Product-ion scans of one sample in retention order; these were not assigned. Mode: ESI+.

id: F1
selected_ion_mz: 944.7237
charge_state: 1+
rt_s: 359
data:
  327.0778: 23
  383.1403: 40
  439.2030: 57
  495.2654: 100
  551.3279: 53
  607.3914: 29
  663.4565: 6

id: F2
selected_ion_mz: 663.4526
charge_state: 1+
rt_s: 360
data:
  55.0282: 4
  57.0706: 25
  147.1169: 3
  218.1907: 8
  251.0469: 4
  303.3255: 3
  327.0341: 3
  327.0779: 36
  383.1407: 41
  439.2033: 61
  495.1820: 3
  495.2657: 100
  551.3273: 36
  607.3904: 10

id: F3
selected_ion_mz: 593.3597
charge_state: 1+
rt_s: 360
data:
  57.0706: 19
  83.0496: 7
  251.0466: 85
  307.1091: 77
  363.1717: 100
  419.2341: 24
  475.2978: 4

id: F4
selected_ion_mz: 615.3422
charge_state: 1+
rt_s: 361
data:
  63.0779: 4
  82.1003: 4
  133.8685: 4
  135.8559: 4
  303.3341: 9
  441.2139: 12
  497.2785: 36
  547.3724: 5
  615.3394: 100

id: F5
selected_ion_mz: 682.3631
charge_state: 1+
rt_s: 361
data:
  57.0706: 34
  57.0735: 8
  83.0495: 18
  147.1166: 17
  239.0475: 10
  303.3179: 16
  337.0233: 64
  393.0868: 39
  469.1152: 18
  525.1791: 47
  573.9044: 6
  581.1471: 9
  581.2430: 100
  637.3034: 34

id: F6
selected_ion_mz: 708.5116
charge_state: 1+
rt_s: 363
data:
  55.0281: 4
  57.0705: 15
  327.0779: 20
  383.1403: 39
  439.2032: 55
  495.2657: 100
  551.3281: 53
  607.3910: 32
  663.4547: 8

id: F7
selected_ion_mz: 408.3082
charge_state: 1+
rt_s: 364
data:
  81.0191: 100
  94.0268: 43
  108.0422: 8
  122.0575: 5
  136.0731: 7
  150.0893: 11
  164.1043: 9
  178.1203: 12
  192.1361: 8
  206.1516: 6
  221.1745: 5
  248.1625: 3
  250.1776: 39
  266.1721: 6

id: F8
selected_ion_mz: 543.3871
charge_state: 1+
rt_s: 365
data:
  303.3068: 10
  303.3444: 10
  309.2771: 20
  543.3870: 100

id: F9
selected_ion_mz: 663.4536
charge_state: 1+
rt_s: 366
data:
  55.0281: 4
  57.0706: 25
  251.0468: 4
  327.0779: 40
  383.1404: 52
  439.2031: 64
  495.2655: 100
  551.3282: 36
  607.3911: 8

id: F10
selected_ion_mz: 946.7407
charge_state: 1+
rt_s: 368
data:
  251.0474: 2
  327.0777: 20
  383.1405: 37
  439.2031: 60
  495.2656: 100
  551.3279: 52
  607.3906: 27
  663.4518: 7

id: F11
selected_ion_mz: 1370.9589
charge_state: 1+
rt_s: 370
data:
  303.3225: 3
  327.0778: 12
  383.1401: 27
  439.1344: 3
  439.2034: 54
  495.2657: 100
  495.3492: 3
  551.3283: 63
  607.3914: 72
  663.4524: 52

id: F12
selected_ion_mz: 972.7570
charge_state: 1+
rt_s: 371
data:
  327.0781: 21
  383.1409: 39
  439.2033: 60
  495.2657: 100
  551.3283: 53
  607.3907: 28
  663.4534: 5

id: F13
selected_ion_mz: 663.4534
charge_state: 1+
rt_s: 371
data:
  55.0279: 4
  57.0706: 26
  147.1169: 2
  251.0467: 4
  327.0780: 46
  383.1406: 55
  439.2032: 66
  495.2657: 100
  551.3284: 36
  607.3904: 8

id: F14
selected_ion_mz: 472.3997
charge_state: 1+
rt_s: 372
data:
  57.0705: 11
  70.0225: 5
  74.0971: 100
  79.9680: 5
  84.9362: 5
  92.0929: 6
  256.9443: 6
  303.3055: 12
  303.3472: 16

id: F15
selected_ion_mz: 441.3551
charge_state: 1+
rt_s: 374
data:
  57.0705: 12
  249.8920: 6
  277.8535: 6
  303.3369: 9
  333.0546: 6
  348.4135: 5
  351.3723: 5
  441.3548: 100

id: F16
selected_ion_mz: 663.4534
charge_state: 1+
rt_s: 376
data:
  55.0279: 4
  57.0706: 24
  147.1168: 2
  251.0470: 3
  327.0778: 37
  383.1404: 47
  439.2030: 63
  495.2653: 100
  551.3280: 38
  607.3916: 9

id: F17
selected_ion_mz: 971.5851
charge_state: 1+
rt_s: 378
data:
  107.9508: 4
  171.0424: 3
  218.9356: 12
  219.1744: 13
  251.0920: 3
  303.3180: 4
  677.4042: 4
  760.2860: 3
  912.4647: 3
  915.5179: 11
  971.5826: 100

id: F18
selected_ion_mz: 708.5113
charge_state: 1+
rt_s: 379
data:
  55.0279: 4
  57.0706: 16
  327.0781: 22
  383.1403: 44
  439.2029: 62
  495.2657: 100
  551.3282: 59
  607.3902: 33
  663.4491: 8

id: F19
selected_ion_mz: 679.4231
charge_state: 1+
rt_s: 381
data:
  57.0705: 12
  74.0970: 100
  132.0445: 39
  236.1438: 4
  382.0835: 6
  438.1430: 7
  494.2098: 22
  550.2729: 13
  606.3348: 11

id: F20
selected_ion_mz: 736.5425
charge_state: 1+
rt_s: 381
data:
  57.0706: 14
  74.0970: 100
  327.0777: 2
  383.1407: 5
  439.2030: 7
  495.2651: 10
  551.3277: 5
  607.3897: 4

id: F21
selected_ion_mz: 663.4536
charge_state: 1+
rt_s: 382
data:
  55.0285: 4
  57.0706: 20
  146.9010: 2
  251.0461: 3
  303.3240: 4
  327.0778: 34
  383.1408: 47
  439.2033: 66
  490.4108: 2
  495.2660: 100
  495.3512: 3
  551.3272: 39
  572.4213: 2
  607.3942: 10

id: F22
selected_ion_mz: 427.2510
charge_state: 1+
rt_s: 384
data:
  197.0115: 24
  198.9909: 19
  213.0055: 36
  214.9853: 54
  229.0014: 100
  230.9803: 8
  232.9957: 27
  247.0120: 34
  265.0742: 18
  281.0702: 23
  297.0639: 16
  320.7545: 6
  427.2516: 62

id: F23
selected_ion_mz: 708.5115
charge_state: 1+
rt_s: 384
data:
  55.0285: 5
  57.0706: 18
  207.1377: 3
  303.3163: 9
  327.0772: 15
  344.7591: 4
  383.1405: 34
  439.2028: 60
  442.5200: 4
  495.2654: 100
  551.3271: 53
  555.0039: 4
  607.3897: 30
  663.4485: 10

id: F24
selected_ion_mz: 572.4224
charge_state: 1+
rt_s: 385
data:
  57.0706: 13
  74.0970: 100
  331.1451: 9
  387.2080: 16
  443.2706: 28
  499.3328: 8

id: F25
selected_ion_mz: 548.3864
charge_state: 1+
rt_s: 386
data:
  57.0704: 13
  74.0971: 100
  224.7443: 12
  339.9434: 5

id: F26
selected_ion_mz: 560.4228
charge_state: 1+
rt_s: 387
data:
  57.0705: 10
  74.0970: 100
  191.2197: 2
  263.0836: 6
  319.1451: 13
  375.2075: 30
  431.2682: 12
  487.3310: 5

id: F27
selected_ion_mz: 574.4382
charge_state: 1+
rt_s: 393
data:
  57.0705: 12
  60.9279: 3
  74.0970: 100
  197.8343: 3
  277.0970: 8
  305.2283: 3
  333.1612: 20
  389.2242: 35
  445.2875: 17
  501.3452: 10
  532.7089: 3

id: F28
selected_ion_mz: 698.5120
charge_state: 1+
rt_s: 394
data:
  57.0705: 13
  74.0970: 100
  83.0497: 3
  175.0159: 6
  331.1302: 24
  387.1927: 11

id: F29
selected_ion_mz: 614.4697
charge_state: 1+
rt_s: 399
data:
  57.0706: 10
  74.0971: 100
  303.3280: 12
  373.1910: 20
  429.2526: 19
  485.3170: 41
  541.3766: 16

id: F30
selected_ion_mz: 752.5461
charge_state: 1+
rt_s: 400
data:
  57.0706: 14
  74.0971: 100
  102.0780: 5
  119.0858: 51
  133.0640: 6
  152.9576: 5
  303.3449: 5
  746.7701: 6

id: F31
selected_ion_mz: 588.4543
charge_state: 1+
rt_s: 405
data:
  57.0707: 13
  74.0970: 100
  143.0508: 6
  143.9650: 6
  218.1713: 18
  218.2095: 11
  279.1196: 6
  291.1137: 10
  347.1774: 18
  403.2390: 44
  428.4237: 6
  431.2682: 6
  459.3051: 28
  515.3641: 8

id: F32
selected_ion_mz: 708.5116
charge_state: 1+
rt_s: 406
data:
  55.0285: 2
  57.0706: 10
  289.0986: 5
  327.0763: 2
  345.1607: 12
  383.1392: 6
  401.2248: 4
  439.2041: 22
  495.2661: 52
  551.3281: 100
  551.4101: 2
  607.3908: 49
  663.4534: 44

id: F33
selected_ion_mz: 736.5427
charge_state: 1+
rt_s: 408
data:
  57.0706: 18
  74.0970: 100
  289.0985: 3
  345.1609: 8
  383.1409: 2
  439.2025: 9
  495.2656: 25
  551.3281: 46
  607.3907: 27
  663.4536: 23

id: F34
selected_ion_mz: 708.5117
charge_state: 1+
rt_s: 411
data:
  57.0704: 13
  196.1915: 6
  251.1370: 7
  289.0970: 6
  345.1626: 11
  347.3857: 6
  383.1442: 8
  439.2021: 24
  495.2660: 42
  505.4826: 6
  551.3288: 100
  607.3890: 59
  663.4531: 41

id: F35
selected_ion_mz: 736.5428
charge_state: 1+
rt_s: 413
data:
  57.0706: 16
  74.0970: 100
  289.0978: 2
  345.1620: 6
  439.2030: 10
  495.2661: 22
  551.3282: 38
  607.3912: 25
  663.4524: 22

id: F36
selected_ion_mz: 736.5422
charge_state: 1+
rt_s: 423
data:
  57.0705: 15
  74.0970: 100
  115.9725: 5
  372.0091: 5
  439.1979: 5
  439.4301: 4
  495.2601: 11
  522.6356: 4
  551.3275: 14
  607.3875: 9
  718.4566: 5

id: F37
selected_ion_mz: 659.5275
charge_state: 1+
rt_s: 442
data:
  57.0705: 12
  69.8880: 3
  74.0970: 55
  78.0052: 3
  121.1012: 3
  220.8711: 4
  303.3220: 8
  306.1254: 18
  362.1866: 36
  418.2505: 51
  474.3129: 100
  530.3754: 55
  586.4380: 21
  606.2388: 4

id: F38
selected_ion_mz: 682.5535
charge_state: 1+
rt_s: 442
data:
  57.0706: 14
  67.9318: 3
  74.0970: 100
  159.0203: 13
  215.0839: 14
  240.8167: 3
  271.1478: 4

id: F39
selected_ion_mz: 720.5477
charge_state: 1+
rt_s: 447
data:
  57.0705: 12
  74.0970: 48
  176.9934: 4
  423.2052: 12
  478.2336: 4
  479.2710: 39
  535.3338: 100
  591.3952: 42
  641.8778: 4
  647.4581: 24

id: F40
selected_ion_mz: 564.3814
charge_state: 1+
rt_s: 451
data:
  57.0704: 12
  74.0970: 100
  218.2553: 8
  303.3260: 10

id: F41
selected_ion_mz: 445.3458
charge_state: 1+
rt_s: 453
data:
  57.0704: 9
  74.0971: 100
  231.0806: 7
  303.3216: 8

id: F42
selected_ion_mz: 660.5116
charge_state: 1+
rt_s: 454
data:
  57.0705: 15
  74.0970: 100
  251.0461: 12
  303.3279: 3
  307.1104: 12
  363.1706: 21
  419.2344: 10
  475.2935: 3

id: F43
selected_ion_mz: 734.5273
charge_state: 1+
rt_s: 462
data:
  57.0705: 12
  74.0970: 100
  124.9380: 4
  167.9795: 14
  257.8308: 4
  303.3335: 4
  387.6961: 4
  413.2104: 4
  437.1907: 7
  493.2525: 8
  549.3116: 9
  605.3740: 6
  641.0598: 4
  661.4385: 8

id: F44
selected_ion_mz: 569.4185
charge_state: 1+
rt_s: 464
data:
  74.0970: 100
  102.9052: 4
  218.2366: 16
  218.2625: 9
  303.3242: 11
  338.0665: 4
  372.4497: 5
  452.2896: 5
  528.3256: 4

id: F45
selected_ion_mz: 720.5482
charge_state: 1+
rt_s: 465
data:
  57.0707: 17
  74.0970: 83
  93.0115: 4
  179.9311: 4
  288.8551: 6
  305.1601: 5
  335.3911: 5
  423.2074: 13
  479.2704: 37
  535.3336: 100
  591.3951: 35
  609.4950: 5
  647.4583: 9

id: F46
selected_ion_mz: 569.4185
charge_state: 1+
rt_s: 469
data:
  57.0707: 9
  74.0970: 100
  129.8964: 5
  218.2263: 15
  218.2610: 14
  386.9755: 5

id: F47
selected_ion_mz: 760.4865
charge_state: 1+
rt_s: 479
data:
  124.9375: 30
  167.9796: 43
  185.9906: 18
  201.9725: 6
  327.2261: 11
  413.2050: 18
  435.1904: 10
  441.2378: 11
  478.2310: 11
  548.9818: 6
  717.4399: 7
  760.4869: 100

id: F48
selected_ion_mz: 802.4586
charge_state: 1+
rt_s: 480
data:
  124.9376: 16
  167.9797: 44
  176.9921: 5
  185.9896: 13
  303.3315: 7
  413.2062: 18
  415.2220: 8
  435.1848: 7
  437.2050: 4
  478.2335: 8
  492.2414: 4
  649.4431: 11
  734.3275: 5
  734.4706: 100

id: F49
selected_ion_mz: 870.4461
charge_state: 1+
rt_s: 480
data:
  124.9377: 17
  167.9796: 41
  185.9903: 9
  203.8792: 3
  299.1947: 4
  301.2110: 7
  303.3188: 6
  413.2066: 12
  435.1862: 9
  478.2290: 8
  691.4318: 3
  722.2317: 3
  734.4700: 100
  786.1777: 3

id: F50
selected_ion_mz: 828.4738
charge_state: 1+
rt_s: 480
data:
  124.9379: 28
  167.9797: 51
  176.9934: 6
  185.9907: 15
  226.0224: 7
  327.2260: 8
  413.2056: 15
  427.2182: 6
  435.1875: 13
  441.2365: 6
  463.2201: 6
  478.2274: 12
  717.4330: 7
  760.4866: 100

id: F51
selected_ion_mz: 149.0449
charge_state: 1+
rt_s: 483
data:
  73.0473: 40
  75.0266: 31
  91.0576: 100
  93.0372: 32
  121.0285: 54
  149.0446: 39

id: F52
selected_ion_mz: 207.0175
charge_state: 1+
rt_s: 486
data:
  115.9643: 100
  116.9720: 10
  124.0870: 3
  133.9747: 53
  142.9748: 3
  156.9906: 5
  165.1136: 5
  165.9906: 4
  184.0015: 12

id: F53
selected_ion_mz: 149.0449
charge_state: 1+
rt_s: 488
data:
  65.0392: 18
  73.0473: 36
  75.0268: 21
  91.0578: 100
  93.0371: 39
  121.0285: 46
  133.9050: 16
  149.0446: 61

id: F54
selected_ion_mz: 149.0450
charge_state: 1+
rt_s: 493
data:
  51.0407: 12
  63.0508: 14
  73.0474: 48
  75.0268: 18
  91.0577: 100
  93.0369: 32
  121.0285: 55
  121.0382: 15
  149.0447: 54

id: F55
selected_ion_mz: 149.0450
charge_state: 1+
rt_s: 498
data:
  62.9297: 15
  73.0474: 41
  75.0267: 14
  91.0577: 100
  93.0367: 51
  121.0283: 37
  121.0380: 18
  149.0446: 63

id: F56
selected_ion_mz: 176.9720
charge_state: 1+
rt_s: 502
data:
  55.9352: 9
  56.9655: 34
  59.0498: 15
  100.9912: 6
  112.9912: 5
  119.0017: 7
  128.9510: 10
  131.0015: 27
  146.9606: 6
  149.0121: 100
  153.9364: 8
  154.0284: 26
  159.1165: 7
  167.0226: 34

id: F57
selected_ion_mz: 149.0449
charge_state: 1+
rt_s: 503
data:
  73.0474: 65
  75.0266: 24
  91.0579: 100
  93.0370: 57
  107.9064: 24
  115.9702: 35
  121.0289: 36
  149.0448: 63

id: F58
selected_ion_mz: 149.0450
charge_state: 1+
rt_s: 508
data:
  73.0471: 48
  75.0267: 23
  91.0576: 100
  93.0369: 51
  107.9060: 22
  115.9703: 37
  121.0285: 38
  131.9736: 24
  143.9268: 27
  149.0446: 60

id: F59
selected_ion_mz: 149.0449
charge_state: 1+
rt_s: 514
data:
  73.0475: 49
  75.0268: 32
  91.0579: 100
  93.0369: 60
  115.9702: 38
  116.9669: 13
  121.0288: 32
  149.0451: 58

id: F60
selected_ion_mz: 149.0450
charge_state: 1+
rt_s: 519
data:
  64.0191: 13
  65.0390: 15
  73.0473: 53
  75.0266: 32
  91.0581: 100
  93.0366: 50
  107.9066: 19
  115.9700: 30
  116.9665: 18
  121.0286: 39
  133.1514: 17
  138.9867: 23
  143.9269: 16
  149.0451: 60

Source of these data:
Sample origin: Escherichia coli
Instrument: Q Exactive HF
Study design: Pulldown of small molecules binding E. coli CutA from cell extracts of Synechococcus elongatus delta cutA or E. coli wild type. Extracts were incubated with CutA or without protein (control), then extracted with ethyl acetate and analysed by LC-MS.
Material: cell extract
Strain: BW25113
Extract: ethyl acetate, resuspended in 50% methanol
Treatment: no protein control
Genotype: wild type
Data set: V28 4 Cell Extracts of Synechococcus delta cutA and E. coli BW25113 WT after incubation with E. coli CutA
MassIVE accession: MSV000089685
